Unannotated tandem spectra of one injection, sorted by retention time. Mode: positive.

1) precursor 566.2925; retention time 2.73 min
strong (>30%): 547.332 564.358 566.286
medium (5-30%): 123.046 177.115 221.140 265.161 309.181 548.332 563.140 564.140
weak (<5%): 161.081 178.112 353.214

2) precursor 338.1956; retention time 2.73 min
strong (>30%): 117.097 133.084 141.083 197.109 210.114 230.111 242.134 252.047 274.135 294.166 301.164 331.208 336.203 338.196

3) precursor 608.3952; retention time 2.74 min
strong (>30%): 177.109 365.130 591.355 592.363
medium (5-30%): 133.087 177.074 285.127 310.166 423.464 544.298 588.329 605.221 605.351 606.217

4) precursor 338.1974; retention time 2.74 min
strong (>30%): 133.089 148.007 171.108 188.103 197.111 210.071 210.111 232.127 241.133 255.013 327.170 327.674 336.151 336.224

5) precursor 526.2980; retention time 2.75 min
strong (>30%): 181.047 526.291
medium (5-30%): 112.990 125.059 130.064 137.020 137.055 169.053 182.052 207.099 219.128 283.154 343.107 515.136

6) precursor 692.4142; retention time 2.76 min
strong (>30%): 675.379 676.386
medium (5-30%): 103.058 133.082 157.084 182.048 199.093 291.126 297.175 304.159 349.186 470.120 631.357 677.366

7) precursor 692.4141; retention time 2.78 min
strong (>30%): 675.376 692.404
medium (5-30%): 99.039 133.087 177.107 202.094 217.117 245.036 291.112 295.091 315.691 386.172 439.045 676.380

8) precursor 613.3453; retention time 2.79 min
strong (>30%): 610.316 613.339
medium (5-30%): 135.086 181.048 184.991 192.023 192.078 225.096 241.124 271.040 303.047 304.053 384.124 611.318

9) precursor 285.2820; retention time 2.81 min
strong (>30%): 97.100 103.074 107.084 111.081 113.094 117.065 117.092 123.038 139.110 167.143 189.089 225.104 247.244 251.122

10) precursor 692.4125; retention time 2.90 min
strong (>30%): 675.376 692.404
medium (5-30%): 99.043 133.083 134.090 180.089 217.100 397.241 491.780 676.384 677.359 677.391 679.411 680.418

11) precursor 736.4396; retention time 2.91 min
strong (>30%): 736.429
medium (5-30%): 133.086 181.050 217.117 219.093 221.141 305.163 367.211 497.683 653.092 719.404 720.410 721.417 722.441

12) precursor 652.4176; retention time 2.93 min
strong (>30%): 635.385 652.411
medium (5-30%): 177.110 265.158 353.225 632.353 636.387 649.384 650.371
weak (<5%): 110.979 133.084 181.046 459.281 649.910

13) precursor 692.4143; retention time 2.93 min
strong (>30%): 675.377 692.404
medium (5-30%): 309.186 349.181 426.271 633.269 676.393 677.393 679.404 684.603
weak (<5%): 133.089 181.049 221.152 680.400

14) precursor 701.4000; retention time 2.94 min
strong (>30%): 698.362 701.390
medium (5-30%): 553.831 680.408 697.359 697.439 698.440 699.306 699.367
weak (<5%): 586.359 677.774 681.417 682.417 699.459

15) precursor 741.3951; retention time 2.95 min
strong (>30%): 741.387
medium (5-30%): 265.106 737.431
weak (<5%): 135.063 156.089 171.106 351.102 363.109 381.121 530.643 615.156 652.721 721.411 738.432

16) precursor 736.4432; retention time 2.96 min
strong (>30%): 719.406 720.413
medium (5-30%): 99.044 133.086 143.085 265.109 289.151 319.081 323.153 363.181 601.671 672.139 706.055 721.393

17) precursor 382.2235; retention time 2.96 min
strong (>30%): 133.086 197.107 219.122 241.133 371.196 371.698 382.218
medium (5-30%): 177.112 185.113 263.154 285.162 372.205 372.702 379.713

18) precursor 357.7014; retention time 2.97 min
strong (>30%): 338.191 349.183
medium (5-30%): 133.086 161.064 163.075 166.088 219.122 338.693 340.204 346.705 347.211 349.686 350.183 351.198

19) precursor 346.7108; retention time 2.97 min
strong (>30%): 185.114 338.192
medium (5-30%): 133.084 137.057 155.068 177.109 219.123 230.113 263.148 285.157 338.695 340.207 340.712 341.207

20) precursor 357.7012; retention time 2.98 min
strong (>30%): 349.183
medium (5-30%): 99.044 155.095 163.075 177.111 188.104 252.125 263.153 338.192 340.211 349.688 350.185 351.198 351.701

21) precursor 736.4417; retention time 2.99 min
strong (>30%): 719.409 736.433
medium (5-30%): 99.042 137.055 177.112 211.065 239.149 371.074 443.949 525.279 540.632 720.415 721.406 723.442

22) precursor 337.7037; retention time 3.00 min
strong (>30%): 133.085 318.192 329.187 329.686
medium (5-30%): 166.090 177.111 188.102 199.126 210.113 221.136 276.153 318.697 326.708 330.189

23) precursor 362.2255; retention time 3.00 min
strong (>30%): 133.086 163.074 177.110 221.137 351.199 360.201 362.221
medium (5-30%): 155.099 199.123 217.100 263.146 351.694 360.679 360.708

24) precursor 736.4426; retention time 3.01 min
strong (>30%): 719.401 736.434
medium (5-30%): 99.047 221.134 349.194 368.182 720.404 723.437
weak (<5%): 177.116 309.182 354.189 397.248 481.253 721.408

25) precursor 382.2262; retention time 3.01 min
strong (>30%): 133.084 248.135 371.198 371.701 373.214 373.716
medium (5-30%): 177.109 221.138 276.155 349.182 362.220 362.725 371.732 379.703

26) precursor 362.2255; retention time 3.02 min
strong (>30%): 133.085 163.075 177.110 199.126 219.123 221.136 263.147 351.198 351.699 360.204
medium (5-30%): 155.096 241.136 250.080 352.199

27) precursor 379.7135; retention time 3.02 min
strong (>30%): 248.137 371.197 373.214
medium (5-30%): 133.085 219.122 241.136 360.205 360.705 362.221 362.722 368.719 369.218 370.734 371.698

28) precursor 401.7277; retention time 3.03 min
strong (>30%): 390.732 393.210 393.711
medium (5-30%): 133.084 177.110 217.084 241.137 285.163 349.178 382.215 382.719 383.150 391.231 394.208

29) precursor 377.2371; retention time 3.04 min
strong (>30%): 360.206 368.718 371.197
medium (5-30%): 133.086 208.099 248.136 252.129 360.706 361.208 362.222 369.219 369.718 370.732 371.698

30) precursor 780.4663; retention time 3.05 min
strong (>30%): 763.435 780.459
medium (5-30%): 217.120 385.212 432.037 489.213 516.310 633.502 638.154 675.370 696.122 764.430 770.480
weak (<5%): 133.099

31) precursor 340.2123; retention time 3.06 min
strong (>30%): 133.085 177.111 199.124 221.138 340.209
medium (5-30%): 102.067 124.080 155.098 163.073 164.106 243.151 265.165 338.104 338.165

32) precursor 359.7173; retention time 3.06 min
strong (>30%): 340.208 351.200 351.700
medium (5-30%): 133.086 163.075 177.112 188.103 199.125 221.137 276.153 340.711 348.722 349.223 352.202

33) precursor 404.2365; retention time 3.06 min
strong (>30%): 133.086 263.150 393.210 393.713
medium (5-30%): 167.071 177.109 219.123 221.140 285.161 296.154 349.184 394.716 401.724 402.720

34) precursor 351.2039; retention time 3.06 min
strong (>30%): 133.085 166.088 177.112 199.126 210.115 221.138 340.207 340.709 351.200
medium (5-30%): 155.099 188.103 232.128 243.151 254.142

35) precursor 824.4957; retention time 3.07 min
strong (>30%): 395.203 807.463 808.455
medium (5-30%): 100.043 137.062 279.045 331.104 404.076 453.112 629.720 633.171 660.207 661.189 809.452

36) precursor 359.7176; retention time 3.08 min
strong (>30%): 340.209 351.200 351.698
medium (5-30%): 133.085 163.074 177.110 188.103 199.124 210.115 221.136 254.142 340.712 348.721 349.221

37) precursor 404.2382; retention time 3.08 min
strong (>30%): 133.085 219.117 393.210 393.711 395.226 395.727
medium (5-30%): 166.092 177.112 263.149 265.158 392.744 393.249 394.209 401.723

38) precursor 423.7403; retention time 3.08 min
strong (>30%): 412.745 415.223 415.723 423.735
medium (5-30%): 177.112 265.143 349.181 393.205 404.231 404.732 413.246 413.747 416.222 421.254

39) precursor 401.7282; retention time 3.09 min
strong (>30%): 393.210
medium (5-30%): 133.087 274.138 382.217 382.720 384.234 390.731 391.232 392.748 393.711 394.215 395.223 395.726 401.723

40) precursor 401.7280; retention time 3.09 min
strong (>30%): 393.210
medium (5-30%): 133.085 177.110 296.153 382.218 382.720 383.223 384.234 390.732 391.231 392.748 393.711 394.211 395.226

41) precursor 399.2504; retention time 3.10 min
strong (>30%): 382.219 390.733 393.210
medium (5-30%): 133.085 177.110 252.127 274.138 382.720 384.237 391.233 391.733 392.748 393.712 399.247

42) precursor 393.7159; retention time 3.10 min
strong (>30%): 133.084 188.103 221.136 296.150 382.218 382.721 383.216 384.234 384.737 390.730 391.190 391.231 391.731 393.712

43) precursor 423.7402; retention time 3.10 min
strong (>30%): 412.745 415.225 416.227 423.735
medium (5-30%): 133.085 177.111 221.134 263.143 307.175 404.232 404.728 413.244 415.723 421.255

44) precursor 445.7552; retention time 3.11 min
strong (>30%): 434.756 435.261 437.235 437.737 445.749
medium (5-30%): 133.085 177.112 426.246 426.744 427.247 435.758 438.242 443.267 443.774

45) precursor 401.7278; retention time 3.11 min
strong (>30%): 393.209 393.709 395.225
medium (5-30%): 133.086 166.092 177.113 382.217 382.720 384.235 390.729 391.235 392.745 394.214 395.729

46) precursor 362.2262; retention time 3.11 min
strong (>30%): 133.085 155.098 177.113 199.123 221.137 243.150 362.222
medium (5-30%): 124.080 146.094 163.075 164.075 219.123 265.164 360.208

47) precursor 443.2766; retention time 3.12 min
strong (>30%): 434.758 435.261 437.235
medium (5-30%): 99.045 117.089 133.085 177.113 305.162 426.247 435.220 435.754 437.737 438.238 443.270

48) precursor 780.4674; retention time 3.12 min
strong (>30%): 780.457
medium (5-30%): 125.057 155.067 210.083 217.112 305.160 353.214 439.220 461.372 501.274 763.434 764.432 767.469 775.577

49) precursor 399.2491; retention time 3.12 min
strong (>30%): 382.218 384.237 390.731 391.234 392.745 393.209
medium (5-30%): 274.135 296.146 383.222 384.739 393.245 393.714 394.209 399.249

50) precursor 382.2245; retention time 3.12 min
strong (>30%): 373.213 373.713
medium (5-30%): 133.085 177.110 188.102 210.114 221.138 298.167 362.223 362.722 370.735 371.233 374.213 382.219

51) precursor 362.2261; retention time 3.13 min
strong (>30%): 133.085 155.098 177.111 199.124 221.137 243.149 362.221
medium (5-30%): 102.067 105.033 124.080 163.075 164.106 178.114 265.164

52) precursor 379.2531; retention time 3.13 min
strong (>30%): 362.220 362.722 370.735 373.212
medium (5-30%): 133.084 177.112 188.100 210.118 221.137 232.128 241.132 371.236 371.735 373.714

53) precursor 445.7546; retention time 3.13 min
strong (>30%): 434.761 435.263 437.236 437.736 438.238
medium (5-30%): 133.084 241.135 252.129 274.140 296.149 426.247 435.765 443.276 443.767

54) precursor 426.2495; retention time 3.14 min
strong (>30%): 133.086 415.224 415.727 423.734 424.237
medium (5-30%): 166.087 177.112 219.121 241.139 274.140 307.673 393.211 416.223 417.240

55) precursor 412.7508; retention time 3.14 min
strong (>30%): 404.232 404.733 412.745
medium (5-30%): 133.085 177.112 195.124 263.148 307.177 307.689 375.196 381.185 392.187 405.238 406.244

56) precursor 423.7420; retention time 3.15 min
strong (>30%): 415.222 415.725
medium (5-30%): 133.086 252.126 404.231 404.732 412.746 413.245 413.745 414.758 416.224 417.238 421.256 421.761

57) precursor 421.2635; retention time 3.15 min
strong (>30%): 404.232 412.746 415.223 415.723
medium (5-30%): 133.086 274.138 393.207 404.732 406.246 413.246 413.747 414.761 416.230
weak (<5%): 340.178

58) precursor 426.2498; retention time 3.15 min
strong (>30%): 415.222 415.724
medium (5-30%): 133.085 177.109 241.136 252.127 285.165 305.156 416.224 417.235 417.745 423.208 423.734 424.236

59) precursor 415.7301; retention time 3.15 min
strong (>30%): 133.085 177.111 274.135 393.209 404.233 404.730 405.234 406.248 412.745 415.724
medium (5-30%): 188.101 221.136 252.126 263.148

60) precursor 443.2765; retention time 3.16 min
strong (>30%): 434.756 435.263 437.236 437.743 443.271
medium (5-30%): 131.065 133.085 177.111 349.178 404.230 426.245 426.747 435.765 438.230

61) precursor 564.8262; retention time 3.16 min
strong (>30%): 553.831 554.331 556.308 556.810 562.343
medium (5-30%): 261.127 349.183 437.231 542.280 545.312 545.813 557.803 562.845 563.299

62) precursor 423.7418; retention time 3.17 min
strong (>30%): 415.223 415.724
medium (5-30%): 133.085 177.111 263.147 404.229 404.732 412.745 413.246 413.747 414.761 416.735 417.239 417.738

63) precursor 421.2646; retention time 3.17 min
strong (>30%): 404.233 412.746 413.248 414.758 415.222 415.726
medium (5-30%): 102.067 111.042 133.086 177.112 404.730 406.249 413.749 416.227

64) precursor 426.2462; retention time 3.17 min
strong (>30%): 415.222 415.723 417.237
medium (5-30%): 133.085 177.112 232.129 307.169 393.211 414.761 417.739 418.237 423.735 424.240 424.737

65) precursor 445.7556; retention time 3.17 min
strong (>30%): 133.084 434.757 435.257 437.237 437.740 445.749
medium (5-30%): 177.112 233.077 241.136 426.246 426.747 427.248 435.220 443.276

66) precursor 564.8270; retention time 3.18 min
strong (>30%): 133.086 553.829 554.330 554.849 556.307 556.805 562.341
medium (5-30%): 137.064 181.049 393.208 437.235 545.318 557.307 562.846

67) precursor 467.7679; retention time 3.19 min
strong (>30%): 456.769 457.271 459.248 465.282 467.763
medium (5-30%): 133.083 347.159 437.236 448.255 448.759 457.773 459.751 460.257 465.789

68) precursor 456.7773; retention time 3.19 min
strong (>30%): 133.086 177.111 448.256 448.763 449.268
medium (5-30%): 101.059 134.084 241.138 337.697 425.215 426.253 434.758 454.231 454.280

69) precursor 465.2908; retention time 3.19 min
strong (>30%): 456.770 457.274 459.250 459.751
medium (5-30%): 99.044 133.085 274.138 318.161 347.169 448.264 449.755 457.778 457.915 460.262

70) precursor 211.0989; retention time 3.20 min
strong (>30%): 105.033 149.059
medium (5-30%): 150.064
weak (<5%): 107.084 123.045 135.079 138.062 143.090 145.023 163.073 167.117 168.090 189.021 206.159

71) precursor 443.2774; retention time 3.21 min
strong (>30%): 233.077 426.244 434.758 435.258 437.235 437.737
medium (5-30%): 133.085 234.081 285.159 426.745 427.249 435.759 436.774 443.272

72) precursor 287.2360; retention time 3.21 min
strong (>30%): 184.168 285.279
medium (5-30%): 112.079 114.136 121.102 139.149 182.066 185.062 185.172 187.169 205.181 217.052 223.140 265.251

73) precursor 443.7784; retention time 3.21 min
strong (>30%): 233.078 426.245 434.758 435.259 437.236 437.736
medium (5-30%): 133.086 234.078 349.176 426.746 435.762 436.774 438.239 443.776

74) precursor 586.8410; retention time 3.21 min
strong (>30%): 133.086 575.841 576.344 578.320 578.821 584.356 584.852
medium (5-30%): 349.184 393.207 437.237 481.262 567.325 576.843 579.320

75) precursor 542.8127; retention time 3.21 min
strong (>30%): 133.086 181.050 343.103 531.816 534.294 534.794 540.332 542.808
medium (5-30%): 195.117 337.105 349.184 382.224 523.297 532.321

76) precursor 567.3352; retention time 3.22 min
strong (>30%): 556.308 556.808 564.818 565.321
medium (5-30%): 111.044 133.086 243.120 283.175 287.147 393.207 545.319 557.310 564.293 565.821

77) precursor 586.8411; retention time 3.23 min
strong (>30%): 578.319 584.354 586.834
medium (5-30%): 133.086 305.158 349.181 393.211 437.231 567.330 575.841 576.340 578.822 579.818 584.858

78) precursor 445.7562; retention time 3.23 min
strong (>30%): 233.077 434.760 436.773 437.234 437.737 439.250
medium (5-30%): 133.085 177.112 234.079 426.243 426.748 428.257 439.750 443.271

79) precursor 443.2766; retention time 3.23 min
strong (>30%): 233.078
medium (5-30%): 133.085 234.081 426.243 426.745 428.260 431.161 434.756 435.257 436.258 436.769 437.233 437.273
weak (<5%): 99.042

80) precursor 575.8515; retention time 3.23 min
strong (>30%): 365.134 366.138 575.844
medium (5-30%): 133.084 195.123 233.077 306.166 349.185 393.208 565.306 567.328 567.823 568.833 573.312

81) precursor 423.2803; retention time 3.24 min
strong (>30%): 406.247 414.760 415.261 417.239 417.740 423.274
medium (5-30%): 133.084 166.090 177.113 210.115 221.138 254.140 298.167 406.749

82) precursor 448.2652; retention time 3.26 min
strong (>30%): 133.086 439.254 448.259
medium (5-30%): 177.111 195.123 219.122 221.138 241.137 263.146 285.162 307.175 351.199 439.754 440.256

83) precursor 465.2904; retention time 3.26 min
strong (>30%): 456.771 457.272 459.249 465.284
medium (5-30%): 133.084 274.139 349.180 391.194 435.220 437.240 448.258 457.770 458.272 459.752

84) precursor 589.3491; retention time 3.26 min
strong (>30%): 578.319 578.819 586.304 586.830 587.335 587.837
medium (5-30%): 133.085 239.148 305.158 393.205 437.232 481.260 579.320 580.334

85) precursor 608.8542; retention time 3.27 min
strong (>30%): 600.330 608.846
medium (5-30%): 133.086 305.157 393.207 437.237 481.262 589.340 597.854 598.357 598.855 600.834 606.368 606.871

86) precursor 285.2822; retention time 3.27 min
strong (>30%): 103.077 117.093 125.098 132.104 139.110 149.128 153.125 163.152 167.140 192.963 223.209 243.229 244.231 265.248

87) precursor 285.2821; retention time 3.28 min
strong (>30%): 97.102 103.075 111.116 135.116 149.137 159.134 163.146 181.157 215.202 229.211 233.210 247.234 265.246 283.149

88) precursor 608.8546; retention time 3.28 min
strong (>30%): 305.158 349.179 589.340 597.856 598.360 598.862 600.333 600.835 601.342 606.370 606.869
medium (5-30%): 133.085 437.233 525.285

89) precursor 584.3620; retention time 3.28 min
strong (>30%): 575.839 576.346 578.319 578.825 584.356
medium (5-30%): 111.043 177.113 261.128 393.208 437.233 481.262 567.328 576.845 579.320

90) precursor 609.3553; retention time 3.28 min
strong (>30%): 600.334 609.348
medium (5-30%): 133.085 177.111 217.104 481.260 597.853 598.359 598.854 600.832 601.335 606.369 606.870 607.370

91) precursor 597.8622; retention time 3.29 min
strong (>30%): 589.340 597.856
medium (5-30%): 95.048 133.086 177.111 195.120 239.150 283.172 349.175 393.212 481.258 589.839 590.348 595.779

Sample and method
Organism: Homo sapiens
Mass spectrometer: maXis
Material: skin swab
Data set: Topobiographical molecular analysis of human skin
